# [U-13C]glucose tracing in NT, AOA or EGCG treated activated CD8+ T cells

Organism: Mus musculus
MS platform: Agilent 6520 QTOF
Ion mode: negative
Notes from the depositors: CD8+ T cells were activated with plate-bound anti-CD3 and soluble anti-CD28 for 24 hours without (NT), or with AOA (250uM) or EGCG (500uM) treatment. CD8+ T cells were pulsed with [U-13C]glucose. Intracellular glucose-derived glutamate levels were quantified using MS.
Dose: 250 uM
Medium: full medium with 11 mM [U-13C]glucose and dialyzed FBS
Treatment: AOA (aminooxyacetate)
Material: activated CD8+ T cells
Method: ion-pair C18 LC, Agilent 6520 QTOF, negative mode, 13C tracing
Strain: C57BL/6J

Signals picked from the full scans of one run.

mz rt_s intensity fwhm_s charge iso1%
439.007 147 1.5e3 8 - -
287.002 147 1.2e3 3 - -
262.996 147 1.5e3 5 - -
230.999 147 1.4e3 5 - -
256.998 148 1.4e3 4 - -
367.010 148 1.2e3 2 - -
226.992 148 3.8e3 15 - -
294.998 148 1.6e3 7 - -
268.997 148 2.0e3 29 - -
225.002 148 1.2e3 3 - -
350.999 148 1.7e3 3 - -
280.999 148 1.6e3 14 - -
335.002 148 1.4e3 18 - -
311.000 148 1.3e3 3 - -
473.004 148 1.3e3 9 - -
355.010 149 2.1e3 30 - -
392.999 149 1.5e3 4 - -
323.007 149 2.1e3 34 - -
377.001 149 1.2e3 10 - -
361.000 149 1.9e3 13 - -
457.011 149 1.2e3 4 - -
339.003 149 1.9e3 33 - -
147.022 149 1.8e3 16 - -
213.000 150 1.3e3 1 - -
411.004 150 1.1e3 6 - -
241.006 150 2.6e3 27 - -
333.004 150 1.6e3 9 - -
419.012 150 1.5e3 2 - -
457.005 150 1.2e3 8 - -
325.002 150 1.6e3 6 - -
267.001 150 1.4e3 11 - -
255.012 150 1.2e3 5 - -
209.004 150 2.5e3 32 - -
330.997 150 1.8e3 6 - -
263.000 150 1.4e3 3 - -
375.003 151 1.7e3 7 - -
328.999 151 1.3e3 7 - -
347.000 151 1.3e3 8 - -
413.010 151 1.2e3 4 - -
307.001 151 2.1e3 10 - -
391.001 151 1.7e3 17 - -
369.007 151 1.5e3 13 - -
230.995 151 1.4e3 6 - -
313.000 151 1.3e3 15 - -
453.008 151 1.2e3 11 - -
435.008 151 1.2e3 14 - -
301.000 151 1.8e3 8 - -
274.997 151 1.6e3 6 - -
303.003 151 1.5e3 11 - -
431.007 151 1.3e3 25 - -
180.989 151 2.0e3 10 - -
337.012 151 1.7e3 1 - -
419.014 151 1.4e3 2 - -
242.995 151 1.3e3 12 - -
455.003 151 1.3e3 1 - -
159.008 151 1.2e3 28 - -
207.000 151 1.2e3 10 - -
236.995 152 1.2e3 2 - -
473.009 152 1.2e3 9 - -
389.007 152 1.2e3 4 - -
256.996 152 1.6e3 7 - -
425.004 152 1.3e3 23 - -
409.007 152 1.1e3 4 - -
253.000 152 1.5e3 3 - -
371.006 152 1.5e3 10 - -
349.003 152 1.3e3 7 - -
451.013 152 1.2e3 6 - -
244.992 152 2.8e3 25 - -
407.005 152 1.2e3 6 - -
162.992 152 1.5e3 4 - -
469.012 152 1.2e3 6 - -
307.005 153 1.5e3 2 - -
335.003 153 1.4e3 3 - -
251.001 153 1.5e3 3 - -
383.008 153 1.3e3 15 - -
299.004 153 1.3e3 5 - -
433.010 153 1.3e3 16 - -
365.009 153 1.2e3 12 - -
421.006 153 1.1e3 2 - -
381.001 154 1.5e3 3 - -
228.997 154 1.4e3 14 - -
192.998 154 1.3e3 4 - -
505.007 154 1.2e3 17 - -
182.990 154 4.5e3 77 - -
273.012 154 1.8e3 24 - -
218.991 154 1.8e3 20 - -
162.994 154 1.5e3 6 - -
417.008 154 1.4e3 14 - -
389.000 154 1.3e3 2 - -
328.995 154 1.3e3 8 - -
283.002 154 1.3e3 2 - -
347.003 154 1.2e3 7 - -
413.002 154 1.2e3 2 - -
305.007 154 1.6e3 4 - -
230.998 154 1.6e3 6 - -
301.004 154 1.5e3 3 - -
367.004 154 1.4e3 28 - -
387.010 155 1.4e3 9 - -
238.996 155 1.1e3 3 - -
191.005 155 1.2e3 5 - -
268.998 155 1.9e3 1 - -
321.004 155 1.5e3 2 - -
395.002 155 1.4e3 8 - -
369.005 155 1.3e3 6 - -
225.001 156 1.3e3 4 - -
168.992 156 1.3e3 12 - -
315.003 156 1.2e3 7 - -
223.008 156 1.7e3 14 - -
411.003 156 1.3e3 10 - -
192.996 156 1.2e3 4 - -
224.999 156 1.1e3 1 - -
294.995 156 1.7e3 11 - -
385.004 156 1.3e3 6 - -
363.006 156 1.2e3 9 - -
212.999 156 1.1e3 1 - -
325.001 157 1.7e3 7 - -
321.008 157 1.6e3 1 - -
393.005 157 1.5e3 8 - -
451.015 157 1.3e3 2 - -
335.003 157 1.2e3 3 - -
253.000 157 1.1e3 1 - -
355.012 157 2.2e3 3 - -
103.004 157 2.1e3 21 - -
345.000 157 1.4e3 19 - -
333.007 157 1.4e3 8 - -
337.008 157 1.6e3 7 - -
59.014 157 1.2e3 15 - -
378.999 158 1.5e3 13 - -
127.002 158 1.4e3 26 - -
278.991 158 1.3e3 2 - -
451.009 158 1.2e3 8 - -
319.000 158 1.7e3 18 - -
392.999 158 1.5e3 1 1 22
247.001 158 1.5e3 2 - -
218.991 158 2.0e3 14 - -
283.004 158 1.5e3 11 - -
234.994 158 1.5e3 7 - -
311.005 158 1.2e3 2 - -
276.996 159 2.6e3 7 - -
321.002 159 1.6e3 2 - -
236.994 159 1.3e3 5 - -
341.003 159 2.4e3 33 - -
405.008 159 1.7e3 13 - -
329.001 159 1.3e3 3 - -
449.004 159 1.2e3 3 - -
268.996 160 2.0e3 5 - -
289.005 160 1.7e3 44 - -
333.005 160 1.4e3 2 - -
316.999 160 1.3e3 3 - -
346.999 160 1.3e3 6 - -
114.993 160 2.2e3 27 - -
280.997 160 1.5e3 11 - -
225.002 160 1.4e3 1 - -
286.999 160 1.4e3 6 - -
251.000 160 1.4e3 4 - -
394.998 160 1.3e3 2 - -
355.013 160 2.0e3 3 - -
305.010 160 1.6e3 7 - -
264.996 160 2.0e3 2 - -
389.004 160 1.5e3 7 - -
118.992 160 1.5e3 36 - -
285.001 160 1.4e3 5 - -
335.001 160 1.3e3 5 - -
278.995 161 1.5e3 5 - -
381.006 161 1.5e3 3 - -
335.005 161 1.3e3 6 - -
101.023 161 1.2e3 1 - -
457.006 161 1.2e3 11 - -
262.998 161 1.5e3 12 - -
377.005 161 1.3e3 8 - -
449.009 161 1.1e3 12 - -
273.014 161 1.5e3 2 - -
162.988 162 1.7e3 4 - -
256.998 162 1.7e3 8 - -
399.008 162 1.3e3 8 - -
251.002 162 1.3e3 2 - -
425.006 162 1.2e3 9 - -
260.998 162 1.2e3 8 - -
355.017 162 1.8e3 2 - -
354.052 162 1.9e3 6 - -
264.992 162 1.9e3 2 - -
384.999 162 1.5e3 4 - -
337.005 162 1.5e3 2 - -
280.993 162 1.5e3 2 - -
389.001 162 1.4e3 4 - -
267.000 162 1.2e3 4 - -
343.001 163 2.1e3 6 - -
354.052 163 1.7e3 4 - -
337.010 163 1.4e3 1 - -
415.007 163 1.3e3 14 - -
303.001 163 1.2e3 2 - -
321.005 164 1.4e3 6 - -
369.007 164 1.3e3 6 - -
274.995 164 1.2e3 5 - -
162.991 164 1.9e3 19 - -
371.004 164 1.4e3 4 - -
305.011 164 1.4e3 1 - -
251.001 164 1.3e3 7 - -
260.995 164 1.2e3 2 - -
238.994 164 1.2e3 2 - -
317.007 165 1.4e3 3 - -
236.991 165 1.2e3 1 - -
397.005 165 1.2e3 10 - -
301.004 165 1.6e3 3 - -
326.998 165 1.4e3 1 - -
218.993 165 1.4e3 2 - -
385.005 165 1.3e3 2 - -
471.008 165 1.2e3 17 - -
264.996 165 2.1e3 19 - -
256.994 165 1.2e3 1 - -
341.003 166 2.0e3 6 1 20
469.011 166 1.2e3 11 - -
223.007 166 1.3e3 1 - -
451.009 166 1.2e3 5 - -
246.998 166 1.7e3 8 - -
341.005 166 1.7e3 1 - -
294.999 166 1.5e3 8 - -
419.009 166 1.4e3 18 - -
283.007 166 1.3e3 2 - -
301.000 167 1.7e3 2 - -
378.998 167 1.6e3 8 - -
393.004 167 1.6e3 8 - -
285.000 167 1.4e3 11 - -
369.006 167 1.4e3 1 - -
271.005 167 1.1e3 5 - -
327.002 167 1.7e3 7 - -
114.994 167 1.6e3 2 - -
267.004 167 1.3e3 5 - -
344.998 167 1.5e3 6 - -
328.998 167 1.5e3 9 - -
299.000 167 1.4e3 6 - -
303.001 167 1.2e3 4 - -
207.003 167 1.1e3 2 - -
283.003 168 1.5e3 7 - -
431.003 168 1.3e3 4 - -
355.011 168 2.1e3 8 - -
357.002 168 2.0e3 28 - -
268.998 168 1.9e3 10 - -
391.002 168 1.8e3 4 - -
387.010 168 1.4e3 15 - -
323.006 168 2.2e3 10 - -
224.999 168 1.5e3 11 - -
192.997 168 1.4e3 6 - -
411.004 168 1.3e3 10 - -
375.004 168 1.8e3 20 - -
251.004 168 1.3e3 2 - -
287.001 169 1.6e3 6 - -
256.993 169 1.5e3 3 - -
295.001 169 1.6e3 6 - -
369.009 169 1.5e3 3 - -
381.002 169 1.4e3 4 - -
421.007 169 1.4e3 7 - -
389.002 169 1.3e3 4 - -
365.012 169 1.2e3 5 - -
403.006 169 1.2e3 24 - -
399.005 169 1.4e3 4 - -
469.015 169 1.2e3 2 - -
307.001 169 1.8e3 23 - -
223.011 169 1.6e3 2 - -
321.007 169 1.5e3 8 - -
415.012 169 1.4e3 19 - -
228.994 169 1.3e3 1 - -
168.992 169 1.3e3 2 - -
321.003 170 1.4e3 2 - -
234.994 170 1.4e3 6 - -
413.005 170 1.5e3 14 - -
230.994 170 1.3e3 2 - -
451.016 170 1.3e3 3 - -
292.995 170 1.2e3 4 - -
465.014 170 1.1e3 2 - -
241.006 170 2.7e3 15 - -
345.001 170 1.5e3 7 - -
346.998 170 1.1e3 2 - -
279.055 171 1.8e3 3 - -
262.997 171 1.6e3 9 - -
280.998 171 1.6e3 5 - -
278.988 171 1.5e3 2 - -
223.007 171 1.3e3 2 - -
249.978 171 1.3e3 4 - -
399.009 171 1.2e3 4 - -
228.997 171 1.2e3 3 - -
191.004 171 1.6e3 2 - -
185.997 171 1.5e3 9 - -
387.008 171 1.4e3 1 - -
380.996 171 1.2e3 1 - -
287.005 172 1.4e3 2 - -
469.018 172 1.3e3 2 - -
465.010 172 1.1e3 1 - -
315.005 172 1.4e3 10 - -
311.000 172 1.2e3 11 - -
347.003 172 1.2e3 5 - -
242.997 172 1.1e3 5 - -
435.011 172 1.3e3 8 - -
451.009 172 1.2e3 3 - -
360.995 172 2.1e3 1 - -
337.010 172 1.7e3 8 - -
246.999 172 1.7e3 6 - -
317.002 172 1.6e3 10 - -
191.009 173 1.3e3 4 - -
397.008 173 1.3e3 2 - -
467.006 173 1.2e3 29 - -
337.006 173 1.6e3 3 - -
328.995 173 1.6e3 6 - -
391.004 173 1.7e3 4 - -
349.002 173 1.5e3 19 - -
159.010 173 1.2e3 2 - -
425.006 173 1.2e3 7 - -
223.012 173 1.6e3 2 - -
326.997 173 1.6e3 6 - -
485.007 173 1.2e3 7 - -
401.007 174 1.6e3 19 - -
387.008 174 1.5e3 2 - -
213.001 174 1.3e3 7 - -
355.012 174 2.1e3 1 - -
239.000 174 1.3e3 4 - -
278.992 174 1.6e3 1 - -
292.994 174 1.1e3 2 - -
349.006 174 1.3e3 5 - -
305.008 175 1.8e3 8 - -
319.004 175 1.6e3 1 - -
383.009 175 1.4e3 12 - -
411.002 175 1.5e3 10 - -
365.007 175 1.2e3 4 - -
269.000 175 2.2e3 4 - -
353.036 175 2.1e3 2 - -
328.998 175 1.4e3 4 - -
242.992 175 1.2e3 3 - -
244.992 175 2.9e3 6 1 14
281.003 175 1.6e3 2 - -
417.008 175 1.6e3 24 - -
249.976 175 1.3e3 8 - -
267.003 175 1.3e3 4 - -
191.005 175 1.2e3 2 - -
345.004 176 1.6e3 3 - -
423.004 176 1.5e3 7 - -
295.006 176 1.5e3 2 - -
403.007 176 1.4e3 11 - -
299.005 176 1.3e3 5 - -
457.001 176 1.2e3 2 - -
429.006 176 1.2e3 24 - -
397.001 176 1.4e3 10 - -
369.002 176 1.6e3 3 - -
185.999 176 1.2e3 23 - -
311.003 177 1.2e3 2 - -
228.996 177 1.5e3 9 - -
231.000 177 1.4e3 4 - -
144.923 177 1.1e3 13 - -
363.005 177 1.6e3 9 - -
353.029 177 1.5e3 2 - -
236.995 177 1.4e3 13 - -
397.008 177 1.4e3 3 - -
475.010 177 1.1e3 8 - -
244.994 178 3.0e3 8 - -
319.000 178 2.0e3 2 - -
213.004 178 1.4e3 2 - -
313.003 178 1.4e3 18 - -
453.008 178 1.3e3 18 - -
327.002 178 1.8e3 7 - -
317.003 178 1.7e3 7 - -
387.009 178 1.7e3 7 - -
371.007 178 1.5e3 20 - -
328.999 178 1.4e3 1 - -
220.997 178 1.3e3 19 - -
127.002 178 1.3e3 8 - -
425.004 178 1.2e3 6 - -
385.004 178 1.5e3 15 1 27
433.009 178 1.4e3 11 1 24
207.002 178 1.3e3 3 - -
180.990 179 1.8e3 23 - -
295.010 179 1.6e3 3 - -
505.013 179 1.2e3 1 - -
455.002 179 1.6e3 2 - -
328.995 179 1.5e3 2 - -
399.008 179 1.4e3 3 - -
223.013 179 1.4e3 4 - -
191.009 179 1.4e3 4 - -
268.999 179 2.1e3 2 - -
260.994 179 1.4e3 4 - -
453.005 179 1.3e3 2 - -
353.019 179 1.3e3 1 - -
251.000 180 1.9e3 16 - -
252.999 180 1.2e3 10 - -
467.013 180 1.2e3 2 - -
445.007 180 1.2e3 3 - -
263.000 180 1.5e3 7 - -
287.003 180 1.6e3 5 - -
285.001 180 1.3e3 8 - -
305.006 180 1.7e3 4 - -
213.006 180 1.6e3 5 - -
246.999 180 1.6e3 6 - -
447.014 180 1.2e3 5 - -
381.000 181 1.8e3 5 - -
264.009 181 1.6e3 17 - -
283.001 181 1.3e3 3 - -
150.998 181 1.2e3 37 - -
301.002 181 2.0e3 14 - -
345.000 181 1.6e3 7 - -
267.000 181 1.4e3 4 - -
395.003 181 1.4e3 21 - -
228.999 181 1.2e3 3 - -
